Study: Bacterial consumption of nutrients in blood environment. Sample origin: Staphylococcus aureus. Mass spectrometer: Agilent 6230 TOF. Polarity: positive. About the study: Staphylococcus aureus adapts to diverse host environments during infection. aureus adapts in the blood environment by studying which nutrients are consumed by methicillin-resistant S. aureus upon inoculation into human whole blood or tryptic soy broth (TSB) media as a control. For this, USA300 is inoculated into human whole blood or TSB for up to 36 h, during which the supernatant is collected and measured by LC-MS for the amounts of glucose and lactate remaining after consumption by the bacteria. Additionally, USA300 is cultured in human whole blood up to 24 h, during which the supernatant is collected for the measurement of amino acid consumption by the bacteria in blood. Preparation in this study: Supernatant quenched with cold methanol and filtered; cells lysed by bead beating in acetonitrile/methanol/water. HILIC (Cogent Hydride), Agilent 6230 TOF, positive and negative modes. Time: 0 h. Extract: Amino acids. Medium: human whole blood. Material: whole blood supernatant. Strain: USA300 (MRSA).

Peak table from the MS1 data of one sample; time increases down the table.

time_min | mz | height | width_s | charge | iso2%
5.16 | 348.175 | 8.8e3 | 6 | - | -
5.16 | 360.127 | 8.4e3 | 4 | - | -
5.16 | 408.182 | 8.3e3 | 5 | - | -
5.16 | 707.532 | 8.0e3 | 9 | - | -
5.17 | 386.176 | 5.0e4 | 7 | 1 | -
5.17 | 209.104 | 4.4e4 | 7 | - | -
5.17 | 312.117 | 3.2e4 | 15 | - | -
5.17 | 172.118 | 2.9e4 | 29 | - | -
5.17 | 355.123 | 2.5e4 | 26 | - | -
5.17 | 347.165 | 2.0e4 | 7 | - | -
5.17 | 636.425 | 1.6e4 | 23 | - | -
5.17 | 344.145 | 1.2e4 | 9 | - | -
5.17 | 696.484 | 1.1e4 | 8 | - | -
5.17 | 429.311 | 1.1e4 | 8 | - | -
5.17 | 578.387 | 1.1e4 | 6 | - | -
5.17 | 332.194 | 1.0e4 | 11 | - | -
5.17 | 229.102 | 9.7e3 | 6 | - | -
5.17 | 549.084 | 8.9e3 | 7 | 3 | -
5.17 | 365.177 | 8.2e3 | 9 | - | -
5.19 | 165.057 | 3.7e4 | 11 | - | -
5.19 | 316.245 | 2.3e4 | 41 | - | -
5.19 | 363.161 | 2.2e4 | 6 | - | -
5.19 | 210.111 | 1.7e4 | 11 | - | -
5.19 | 310.123 | 1.6e4 | 9 | - | -
5.19 | 220.040 | 1.4e4 | 10 | - | -
5.19 | 332.114 | 1.3e4 | 8 | - | -
5.19 | 418.373 | 1.1e4 | 9 | - | -
5.19 | 699.541 | 9.5e3 | 9 | - | -
5.21 | 352.162 | 2.0e4 | 6 | - | -
5.21 | 347.049 | 1.5e4 | 7 | - | -
5.21 | 374.140 | 1.4e4 | 6 | - | -
5.21 | 731.598 | 1.3e4 | 12 | - | -
5.21 | 706.262 | 1.1e4 | 8 | - | -
5.21 | 285.113 | 9.7e3 | 15 | - | -
5.21 | 119.017 | 8.7e3 | 6 | - | -
5.21 | 214.055 | 8.6e3 | 4 | - | -
5.21 | 473.307 | 8.4e3 | 6 | - | -
5.22 | 306.195 | 2.2e4 | 15 | - | -
5.22 | 399.249 | 1.6e4 | 9 | - | -
5.22 | 664.458 | 1.4e4 | 22 | - | -
